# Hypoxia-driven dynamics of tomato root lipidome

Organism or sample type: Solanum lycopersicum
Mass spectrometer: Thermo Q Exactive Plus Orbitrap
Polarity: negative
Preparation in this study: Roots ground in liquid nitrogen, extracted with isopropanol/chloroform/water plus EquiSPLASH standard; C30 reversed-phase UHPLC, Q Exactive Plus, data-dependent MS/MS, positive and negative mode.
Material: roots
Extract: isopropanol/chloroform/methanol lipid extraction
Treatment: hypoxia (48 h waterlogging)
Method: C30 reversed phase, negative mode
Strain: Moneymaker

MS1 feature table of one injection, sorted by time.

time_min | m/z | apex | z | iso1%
0.82 | 179.8914 | 3.0e5 | - | -
0.82 | 136.8904 | 2.3e5 | - | -
0.82 | 165.8934 | 1.6e5 | - | -
0.82 | 153.8674 | 1.1e5 | - | -
0.82 | 163.8392 | 1.1e5 | - | -
0.82 | 181.8885 | 9.7e4 | - | -
0.85 | 136.8618 | 6.3e4 | - | -
0.87 | 111.0074 | 5.0e5 | - | -
0.87 | 391.0803 | 4.9e5 | - | -
0.87 | 306.9193 | 4.7e5 | - | -
0.87 | 156.9800 | 3.3e5 | - | -
0.87 | 204.0508 | 3.3e5 | - | -
0.87 | 110.8976 | 3.2e5 | - | -
0.87 | 365.1089 | 2.9e5 | - | -
0.87 | 160.9146 | 2.8e5 | - | -
0.87 | 364.0960 | 2.7e5 | - | -
0.87 | 230.8997 | 2.5e5 | - | -
0.87 | 623.2399 | 2.5e5 | 1 | 33
0.87 | 401.1090 | 2.4e5 | - | -
0.87 | 117.0179 | 2.1e5 | - | -
0.87 | 157.0496 | 2.0e5 | - | -
0.87 | 186.9174 | 1.8e5 | - | -
0.87 | 132.8666 | 1.8e5 | - | -
0.87 | 374.1246 | 1.7e5 | - | -
0.87 | 483.1087 | 1.7e5 | - | -
0.87 | 195.0291 | 1.7e5 | - | -
0.87 | 659.2173 | 1.6e5 | - | -
0.87 | 298.1085 | 1.5e5 | - | -
0.87 | 212.0196 | 1.5e5 | - | -
0.87 | 217.0536 | 1.4e5 | - | -
0.87 | 115.0022 | 1.4e5 | - | -
0.87 | 431.1923 | 1.4e5 | - | -
0.87 | 279.0918 | 1.4e5 | - | -
0.87 | 417.0617 | 1.4e5 | - | -
0.87 | 154.9920 | 1.3e5 | - | -
0.87 | 669.2466 | 1.2e5 | - | -
0.87 | 459.1646 | 1.0e5 | - | -
0.87 | 363.1299 | 1.0e5 | - | -
0.87 | 213.9633 | 9.8e4 | - | -
0.87 | 348.8959 | 9.7e4 | - | -
0.87 | 160.9785 | 9.5e4 | - | -
0.87 | 320.0877 | 9.2e4 | - | -
0.87 | 134.8636 | 9.0e4 | - | -
0.87 | 183.8971 | 6.7e4 | - | -
0.90 | 348.0539 | 5.6e5 | - | -
0.90 | 358.1300 | 5.4e5 | - | -
0.90 | 254.9056 | 5.2e5 | - | -
0.90 | 316.9479 | 5.1e5 | - | -
0.90 | 337.1506 | 4.9e5 | - | -
0.90 | 131.0337 | 4.8e5 | - | -
0.90 | 228.9026 | 4.4e5 | - | -
0.90 | 449.1455 | 4.3e5 | 1 | 28
0.90 | 481.1119 | 4.2e5 | - | -
0.90 | 108.9006 | 3.8e5 | - | -
0.90 | 227.0921 | 3.7e5 | - | -
0.90 | 172.9404 | 3.4e5 | - | -
0.90 | 318.0904 | 3.4e5 | - | -
0.90 | 332.9219 | 3.3e5 | - | -
0.90 | 113.0227 | 3.3e5 | - | -
0.90 | 240.9286 | 3.3e5 | - | -
0.90 | 322.8931 | 3.2e5 | - | -
0.90 | 112.9801 | 3.2e5 | - | -
0.90 | 218.0302 | 3.1e5 | - | -
0.90 | 327.1217 | 3.1e5 | - | -
0.90 | 228.9932 | 3.0e5 | - | -
0.90 | 152.9949 | 3.0e5 | - | -
0.90 | 145.0131 | 2.9e5 | - | -
0.90 | 112.9810 | 2.9e5 | - | -
0.90 | 189.0033 | 2.6e5 | - | -
0.90 | 261.1343 | 2.4e5 | - | -
0.90 | 152.8827 | 2.4e5 | - | -
0.90 | 120.9263 | 2.3e5 | - | -
0.90 | 439.1167 | 2.3e5 | - | -
0.90 | 329.0877 | 2.3e5 | - | -
0.90 | 112.9884 | 2.2e5 | - | -
0.90 | 403.1396 | 2.2e5 | - | -
0.90 | 256.9028 | 2.2e5 | - | -
0.90 | 150.8857 | 2.1e5 | - | -
0.90 | 257.0889 | 2.0e5 | - | -
0.90 | 301.0717 | 1.9e5 | - | -
0.90 | 298.8873 | 1.9e5 | - | -
0.90 | 385.1141 | 1.9e5 | - | -
0.90 | 309.1193 | 1.9e5 | - | -
0.90 | 350.0509 | 1.8e5 | - | -
0.90 | 103.0386 | 1.8e5 | - | -
0.90 | 357.1198 | 1.7e5 | - | -
0.90 | 474.1772 | 1.7e5 | - | -
0.90 | 384.9358 | 1.7e5 | - | -
0.90 | 127.0365 | 1.6e5 | - | -
0.90 | 611.2559 | 1.6e5 | - | -
0.90 | 299.0903 | 1.6e5 | - | -
0.90 | 469.1938 | 1.5e5 | - | -
0.90 | 319.0589 | 1.4e5 | - | -
0.90 | 314.8614 | 1.4e5 | - | -
0.90 | 226.0120 | 1.2e5 | - | -
0.90 | 225.0613 | 1.2e5 | - | -
0.90 | 255.0276 | 1.2e5 | - | -
0.90 | 215.0323 | 1.2e5 | - | -
0.90 | 200.1285 | 1.2e5 | - | -
0.90 | 417.2132 | 1.1e5 | - | -
0.90 | 302.0663 | 1.1e5 | - | -
0.90 | 400.9094 | 1.1e5 | - | -
0.90 | 365.1378 | 1.1e5 | - | -
0.90 | 255.0909 | 1.1e5 | - | -
0.90 | 270.8796 | 1.0e5 | - | -
0.90 | 321.1458 | 9.8e4 | - | -
0.90 | 124.0027 | 9.5e4 | - | -
0.90 | 231.0871 | 9.0e4 | - | -
0.90 | 112.9892 | 8.9e4 | - | -
0.90 | 347.0900 | 8.8e4 | - | -
0.90 | 342.1342 | 8.5e4 | - | -
0.90 | 338.8669 | 8.4e4 | - | -
0.90 | 185.0060 | 8.4e4 | - | -
0.90 | 304.8326 | 8.3e4 | - | -
0.90 | 259.0644 | 8.2e4 | - | -
0.90 | 565.1924 | 7.9e4 | - | -
0.90 | 441.1137 | 7.8e4 | - | -
0.90 | 236.0408 | 7.5e4 | - | -
0.90 | 401.0668 | 7.3e4 | - | -
0.90 | 391.1613 | 7.1e4 | - | -
0.90 | 193.0345 | 6.9e4 | - | -
0.90 | 461.1651 | 6.5e4 | - | -
0.90 | 169.0497 | 6.5e4 | - | -
0.90 | 344.1140 | 6.2e4 | - | -
0.92 | 112.9452 | 2.8e5 | - | -
0.92 | 312.0952 | 2.1e5 | - | -
0.92 | 237.0250 | 2.0e5 | - | -
0.92 | 248.0927 | 2.0e5 | - | -
0.92 | 265.0567 | 1.4e5 | - | -
0.92 | 198.0401 | 1.1e5 | - | -
0.92 | 221.0297 | 1.1e5 | - | -
0.92 | 333.1932 | 1.1e5 | - | -
0.92 | 431.2287 | 1.0e5 | - | -
0.92 | 143.0338 | 1.0e5 | - | -
0.92 | 144.0291 | 8.8e4 | - | -
0.92 | 188.9148 | 6.8e4 | - | -
0.95 | 154.0135 | 2.9e5 | - | -
0.95 | 186.1128 | 2.7e5 | - | -
0.95 | 112.0027 | 1.8e5 | - | -
0.95 | 265.1196 | 1.5e5 | - | -
0.95 | 212.9203 | 1.2e5 | - | -
0.95 | 203.0555 | 1.2e5 | - | -
0.95 | 164.0343 | 9.2e4 | - | -
0.95 | 279.1351 | 6.7e4 | - | -
0.95 | 247.0457 | 6.6e4 | - | -
0.95 | 339.2400 | 6.3e4 | - | -
0.98 | 147.0651 | 5.4e5 | - | -
0.98 | 151.0390 | 5.0e5 | - | -
0.98 | 232.0824 | 4.1e5 | - | -
0.98 | 249.0615 | 3.7e5 | - | -
0.98 | 181.0498 | 3.5e5 | - | -
0.98 | 521.1243 | 3.5e5 | - | -
0.98 | 159.0652 | 3.1e5 | - | -
0.98 | 149.0233 | 2.6e5 | - | -
0.98 | 215.0920 | 2.3e5 | - | -
0.98 | 214.1444 | 2.3e5 | - | -
0.98 | 407.1560 | 2.3e5 | - | -
0.98 | 159.9779 | 2.3e5 | - | -
0.98 | 379.1250 | 2.2e5 | - | -
0.98 | 423.0910 | 2.2e5 | - | -
0.98 | 167.0341 | 2.2e5 | - | -
0.98 | 177.0185 | 2.0e5 | - | -
0.98 | 161.0809 | 2.0e5 | - | -
0.98 | 569.2447 | 1.9e5 | - | -
0.98 | 203.0919 | 1.4e5 | - | -
0.98 | 172.0606 | 1.4e5 | - | -
0.98 | 410.0754 | 1.4e5 | - | -
0.98 | 130.9429 | 1.3e5 | - | -
0.98 | 214.1080 | 1.3e5 | - | -
0.98 | 208.0069 | 1.3e5 | - | -
0.98 | 161.0445 | 1.2e5 | - | -
0.98 | 241.1080 | 1.1e5 | - | -
0.98 | 147.0440 | 1.1e5 | - | -
0.98 | 235.0607 | 1.1e5 | - | -
0.98 | 359.1336 | 9.8e4 | - | -
0.98 | 115.0387 | 9.6e4 | - | -
0.98 | 183.0655 | 9.5e4 | - | -
0.98 | 174.0552 | 8.8e4 | - | -
0.98 | 190.0502 | 6.7e4 | - | -
1.01 | 203.1283 | 5.6e5 | - | -
1.01 | 169.0861 | 5.3e5 | - | -
1.01 | 287.1501 | 5.1e5 | 1 | 17
1.01 | 199.0969 | 4.7e5 | - | -
1.01 | 175.0967 | 4.7e5 | - | -
1.01 | 171.0654 | 4.6e5 | - | -
1.01 | 189.1125 | 4.3e5 | - | -
1.01 | 341.1970 | 4.2e5 | 1 | 19
1.01 | 323.1865 | 4.1e5 | 1 | 17
1.01 | 217.1077 | 3.6e5 | - | -
1.01 | 239.0924 | 3.4e5 | - | -
1.01 | 479.2134 | 3.3e5 | 1 | 28
1.01 | 213.1127 | 3.3e5 | - | -
1.01 | 257.1031 | 2.8e5 | - | -
1.01 | 225.1129 | 2.7e5 | - | -
1.01 | 283.1552 | 2.7e5 | - | -
1.01 | 243.1236 | 2.6e5 | - | -
1.01 | 497.2242 | 2.6e5 | - | -
1.01 | 425.1819 | 2.5e5 | - | -
1.01 | 117.0543 | 2.4e5 | - | -
1.01 | 357.1921 | 2.3e5 | - | -
